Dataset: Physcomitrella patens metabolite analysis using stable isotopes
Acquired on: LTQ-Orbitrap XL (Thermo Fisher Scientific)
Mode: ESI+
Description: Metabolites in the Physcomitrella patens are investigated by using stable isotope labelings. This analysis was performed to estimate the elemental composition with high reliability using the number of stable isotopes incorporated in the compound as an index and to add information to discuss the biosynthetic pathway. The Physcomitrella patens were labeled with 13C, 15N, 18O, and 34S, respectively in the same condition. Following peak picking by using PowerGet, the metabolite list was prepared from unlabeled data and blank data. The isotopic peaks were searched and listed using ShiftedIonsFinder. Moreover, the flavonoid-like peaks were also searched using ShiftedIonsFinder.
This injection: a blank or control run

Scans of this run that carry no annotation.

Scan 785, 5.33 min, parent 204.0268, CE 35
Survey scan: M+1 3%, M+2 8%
162.9927 <1.000>
180.9167 <0.273>
187.0609 <0.041>

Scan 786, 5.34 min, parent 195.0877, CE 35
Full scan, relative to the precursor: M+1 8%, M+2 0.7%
134.1642 <0.039>
138.1407 <0.260>
139.0844 <0.944>
152.0775 <0.038>
154.9326 <1.000>
173.0877 <0.043>
178.0439 <0.292>
179.1560 <0.082>

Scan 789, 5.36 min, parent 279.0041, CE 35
149.0562 <0.224>
167.0601 <0.066>
193.0896 <0.096>
201.1665 <0.078>
204.9670 <0.813>
234.9786 <0.092>
237.8398 <1.000>
255.1722 <0.057>
260.9008 <0.283>
263.0885 <0.066>

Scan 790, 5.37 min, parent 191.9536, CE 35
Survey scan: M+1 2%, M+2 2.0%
176.9347 <1.000>

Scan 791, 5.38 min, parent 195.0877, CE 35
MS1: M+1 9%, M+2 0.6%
138.0810 <0.328>
139.1441 <1.000>
152.0769 <0.049>
154.9406 <0.930>
173.0510 <0.045>
178.0443 <0.243>
179.1090 <0.063>

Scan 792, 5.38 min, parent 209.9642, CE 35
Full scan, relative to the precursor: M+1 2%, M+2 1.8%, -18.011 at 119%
168.8818 <0.278>
187.0527 <0.038>
191.8967 <1.000>
193.0195 <0.086>
194.0962 <0.528>

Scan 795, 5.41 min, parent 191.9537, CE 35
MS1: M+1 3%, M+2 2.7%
176.9482 <1.000>

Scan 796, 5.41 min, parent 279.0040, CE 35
149.0804 <0.268>
166.9984 <0.058>
193.1701 <0.072>
201.0768 <0.075>
204.9444 <0.823>
235.1644 <0.085>
237.8718 <1.000>
255.7678 <0.073>
260.8472 <0.253>
263.1619 <0.085>

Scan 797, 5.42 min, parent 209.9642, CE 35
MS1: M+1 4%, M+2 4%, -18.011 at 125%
167.9745 <0.043>
169.0432 <0.237>
186.9653 <0.064>
191.9203 <1.000>
193.1713 <0.112>
194.0460 <0.526>
195.0462 <0.033>

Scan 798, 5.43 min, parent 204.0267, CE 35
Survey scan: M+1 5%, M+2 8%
163.0316 <1.000>
181.0033 <0.293>
187.1055 <0.033>

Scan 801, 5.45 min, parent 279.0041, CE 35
149.0897 <0.201>
166.9952 <0.072>
193.1552 <0.070>
201.2009 <0.072>
204.8680 <0.844>
221.2181 <0.062>
235.1025 <0.086>
237.8865 <1.000>
261.0747 <0.276>
263.0478 <0.091>

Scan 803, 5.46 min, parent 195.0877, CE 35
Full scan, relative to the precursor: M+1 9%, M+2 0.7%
138.0772 <0.332>
139.1177 <0.915>
152.1816 <0.050>
154.9490 <1.000>
172.9754 <0.033>
178.0184 <0.248>
179.1249 <0.053>

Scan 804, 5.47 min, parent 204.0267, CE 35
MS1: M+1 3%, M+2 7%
162.9832 <1.000>
181.0975 <0.259>
186.9566 <0.040>

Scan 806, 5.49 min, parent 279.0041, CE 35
149.0229 <0.161>
167.1059 <0.065>
204.8813 <0.477>
235.0751 <0.052>
237.1802 <0.241>
237.8839 <1.000>
238.9791 <0.103>
255.7307 <0.100>
260.0766 <0.079>
260.8980 <0.238>

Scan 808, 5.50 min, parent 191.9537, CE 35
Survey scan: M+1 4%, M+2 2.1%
176.9803 <1.000>

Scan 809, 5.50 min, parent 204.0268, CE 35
163.0177 <1.000>
180.9500 <0.286>
185.9139 <0.032>
187.1112 <0.039>

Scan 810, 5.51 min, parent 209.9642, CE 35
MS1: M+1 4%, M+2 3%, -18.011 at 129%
129.9917 <0.040>
168.9692 <0.204>
191.9436 <1.000>
192.9927 <0.076>
194.0241 <0.580>

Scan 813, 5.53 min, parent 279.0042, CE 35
149.0677 <0.217>
167.0975 <0.101>
193.1643 <0.091>
201.2039 <0.056>
205.0543 <0.708>
207.0154 <0.054>
235.1136 <0.155>
237.8398 <1.000>
260.9097 <0.322>
263.0904 <0.055>

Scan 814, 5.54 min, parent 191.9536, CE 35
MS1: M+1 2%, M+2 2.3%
177.0174 <1.000>

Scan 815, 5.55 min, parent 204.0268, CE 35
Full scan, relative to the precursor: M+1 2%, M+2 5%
163.0371 <1.000>
180.9890 <0.247>
187.0786 <0.040>

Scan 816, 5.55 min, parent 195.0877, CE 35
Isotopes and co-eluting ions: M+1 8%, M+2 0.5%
138.0544 <0.314>
139.1741 <0.861>
152.0908 <0.056>
154.9629 <1.000>
172.8713 <0.050>
178.0736 <0.219>
179.1799 <0.067>

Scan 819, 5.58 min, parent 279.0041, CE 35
149.1460 <0.278>
167.0972 <0.083>
192.9725 <0.096>
201.1279 <0.089>
204.9470 <1.000>
207.0545 <0.064>
235.0847 <0.119>
237.8122 <0.998>
260.9191 <0.321>
263.0860 <0.055>

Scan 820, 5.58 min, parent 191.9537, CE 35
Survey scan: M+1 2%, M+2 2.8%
176.9603 <1.000>

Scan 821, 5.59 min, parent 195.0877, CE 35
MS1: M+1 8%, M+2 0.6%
138.0834 <0.319>
139.0958 <0.966>
152.1485 <0.058>
155.0655 <1.000>
165.9670 <0.040>
172.9649 <0.054>
178.0664 <0.257>
179.1045 <0.071>

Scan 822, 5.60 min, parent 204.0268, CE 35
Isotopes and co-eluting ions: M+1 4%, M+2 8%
163.0133 <1.000>
180.9297 <0.289>
187.0450 <0.036>

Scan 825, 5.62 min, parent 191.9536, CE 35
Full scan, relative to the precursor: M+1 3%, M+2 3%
176.9963 <1.000>

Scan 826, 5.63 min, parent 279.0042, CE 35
149.0940 <0.223>
193.1233 <0.051>
201.1935 <0.060>
204.9612 <0.657>
221.1615 <0.054>
235.1062 <0.097>
237.9009 <1.000>
255.8052 <0.063>
260.8793 <0.268>
263.0735 <0.061>

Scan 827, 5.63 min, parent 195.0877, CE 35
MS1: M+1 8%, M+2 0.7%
138.0863 <0.352>
139.0818 <1.000>
152.0687 <0.050>
154.9418 <0.937>
165.9702 <0.073>
172.7959 <0.044>
178.0241 <0.313>
179.0694 <0.082>

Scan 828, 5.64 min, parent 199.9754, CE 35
158.9672 <1.000>
176.9019 <0.037>

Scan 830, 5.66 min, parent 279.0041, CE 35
149.1401 <0.152>
166.9740 <0.066>
204.9045 <0.486>
221.0609 <0.046>
235.1646 <0.057>
236.8322 <0.156>
237.8943 <1.000>
238.9509 <0.110>
260.0280 <0.062>
260.9404 <0.225>

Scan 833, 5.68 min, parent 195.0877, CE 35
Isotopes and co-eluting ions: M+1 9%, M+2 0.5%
138.0746 <0.318>
139.0558 <0.921>
152.0911 <0.056>
155.0117 <1.000>
160.1068 <0.045>
165.9485 <0.060>
172.9945 <0.063>
178.0487 <0.313>
179.1127 <0.079>

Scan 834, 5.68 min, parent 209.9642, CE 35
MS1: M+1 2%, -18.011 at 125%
130.1384 <0.034>
169.0611 <0.206>
187.0623 <0.031>
191.9953 <1.000>
193.1235 <0.065>
194.0326 <0.400>

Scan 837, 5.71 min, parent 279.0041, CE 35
149.1800 <0.175>
167.1121 <0.088>
192.9978 <0.048>
201.2278 <0.054>
205.0619 <0.533>
221.0151 <0.080>
235.0416 <0.104>
237.8932 <1.000>
260.8365 <0.193>
263.0656 <0.068>

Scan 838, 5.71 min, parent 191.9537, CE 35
176.9553 <1.000>

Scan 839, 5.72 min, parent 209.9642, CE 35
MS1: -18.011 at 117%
129.9863 <0.035>
169.0152 <0.211>
186.8975 <0.050>
191.9085 <1.000>
192.9965 <0.073>
194.0668 <0.439>
194.9914 <0.043>

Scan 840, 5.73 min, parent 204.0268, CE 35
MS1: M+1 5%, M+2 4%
163.0471 <1.000>
180.9530 <0.275>
186.9086 <0.057>

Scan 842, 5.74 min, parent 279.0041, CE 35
149.0959 <0.152>
167.0725 <0.062>
204.9627 <0.489>
235.0413 <0.060>
237.1821 <0.241>
237.9258 <1.000>
238.9168 <0.092>
254.9576 <0.047>
255.7531 <0.086>
260.8304 <0.234>

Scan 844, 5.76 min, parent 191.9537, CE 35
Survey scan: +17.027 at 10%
176.9667 <1.000>

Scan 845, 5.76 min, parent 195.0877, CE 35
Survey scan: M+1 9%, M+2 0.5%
138.1316 <0.311>
139.0947 <0.847>
152.0187 <0.063>
154.9067 <1.000>
172.9768 <0.043>
177.9913 <0.261>
179.0396 <0.068>

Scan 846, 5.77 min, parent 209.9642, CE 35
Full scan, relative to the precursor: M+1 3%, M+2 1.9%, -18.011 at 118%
130.0885 <0.039>
169.0765 <0.261>
186.9888 <0.047>
191.9535 <1.000>
193.0664 <0.060>
194.0797 <0.465>

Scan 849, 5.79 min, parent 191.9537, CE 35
176.9391 <1.000>

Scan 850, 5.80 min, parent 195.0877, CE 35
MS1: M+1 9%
138.1682 <0.375>
139.1778 <1.000>
152.1831 <0.042>
154.9593 <0.936>
178.0604 <0.210>
179.1654 <0.053>

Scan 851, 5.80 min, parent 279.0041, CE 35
149.0801 <0.229>
167.0358 <0.047>
193.1351 <0.070>
201.1639 <0.057>
204.9378 <0.717>
221.0973 <0.045>
235.2260 <0.103>
237.9082 <1.000>
260.9164 <0.215>
263.0597 <0.055>

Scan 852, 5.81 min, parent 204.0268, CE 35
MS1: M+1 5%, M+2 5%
163.0208 <1.000>
181.0282 <0.247>
187.0755 <0.041>

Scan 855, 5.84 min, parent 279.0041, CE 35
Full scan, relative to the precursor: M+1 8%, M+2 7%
149.1488 <0.275>
167.0947 <0.081>
193.1216 <0.072>
201.0568 <0.082>
204.8587 <0.837>
235.0557 <0.151>
237.2906 <0.141>
237.9781 <1.000>
255.8984 <0.091>
261.0301 <0.274>

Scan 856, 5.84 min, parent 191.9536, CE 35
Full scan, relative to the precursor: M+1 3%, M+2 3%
176.9511 <1.000>

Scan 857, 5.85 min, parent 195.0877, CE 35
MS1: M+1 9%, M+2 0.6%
139.0885 <0.927>
152.1390 <0.044>
154.9250 <1.000>
172.9816 <0.033>
178.0053 <0.262>
179.0173 <0.057>

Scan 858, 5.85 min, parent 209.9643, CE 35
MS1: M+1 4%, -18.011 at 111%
130.0244 <0.064>
168.9962 <0.273>
186.9216 <0.038>
191.9570 <1.000>
193.0975 <0.106>
194.0644 <0.558>
195.0762 <0.032>

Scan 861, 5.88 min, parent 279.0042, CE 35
149.0828 <0.180>
167.1689 <0.049>
193.0546 <0.070>
201.1588 <0.070>
204.8862 <0.672>
235.0684 <0.085>
237.8154 <1.000>
260.9863 <0.211>
263.0671 <0.053>
264.0500 <0.055>

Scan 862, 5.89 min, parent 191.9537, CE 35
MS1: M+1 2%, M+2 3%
176.9763 <1.000>

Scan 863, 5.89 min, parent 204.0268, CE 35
158.0992 <0.031>
163.0345 <1.000>
181.0555 <0.283>
187.1008 <0.047>

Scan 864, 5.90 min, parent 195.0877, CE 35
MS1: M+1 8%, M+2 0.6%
152.1408 <0.031>
154.9228 <1.000>
173.0362 <0.044>
177.9623 <0.207>
179.0840 <0.062>

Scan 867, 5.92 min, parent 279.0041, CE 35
149.1327 <0.279>
167.1142 <0.092>
193.1737 <0.073>
201.2252 <0.082>
204.9334 <1.000>
235.1068 <0.084>
238.0224 <0.793>
250.9720 <0.054>
260.8097 <0.277>
263.2092 <0.064>

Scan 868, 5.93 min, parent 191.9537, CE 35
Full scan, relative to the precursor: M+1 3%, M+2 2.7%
176.9503 <1.000>

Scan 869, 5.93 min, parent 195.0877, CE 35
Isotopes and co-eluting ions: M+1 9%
134.1491 <0.032>
138.1113 <0.380>
139.0946 <1.000>
151.1304 <0.031>
152.0447 <0.076>
154.8954 <0.967>
168.1224 <0.030>
172.9576 <0.083>
177.9674 <0.183>
179.0963 <0.056>

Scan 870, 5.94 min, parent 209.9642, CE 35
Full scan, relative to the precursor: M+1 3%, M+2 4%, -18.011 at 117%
168.9705 <0.196>
191.9084 <1.000>
192.9955 <0.061>
194.1145 <0.412>

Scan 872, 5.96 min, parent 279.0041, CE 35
149.0363 <0.137>
167.1084 <0.073>
204.8752 <0.405>
235.0898 <0.047>
237.8112 <1.000>
239.0102 <0.083>
251.9484 <0.042>
255.0034 <0.041>
255.7429 <0.069>
261.0178 <0.150>

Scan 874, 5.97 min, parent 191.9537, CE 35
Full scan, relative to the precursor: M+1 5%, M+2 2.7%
176.9466 <1.000>

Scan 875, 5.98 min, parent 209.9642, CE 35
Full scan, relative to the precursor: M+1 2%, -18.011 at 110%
169.0428 <0.180>
186.9812 <0.045>
191.9402 <1.000>
193.0844 <0.085>
194.0408 <0.532>
195.0631 <0.033>

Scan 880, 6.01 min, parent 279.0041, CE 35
148.9634 <0.210>
167.1335 <0.066>
193.1992 <0.068>
201.1383 <0.080>
205.1245 <0.695>
223.2080 <0.047>
235.1753 <0.103>
237.9039 <1.000>
260.9912 <0.270>
263.0008 <0.059>
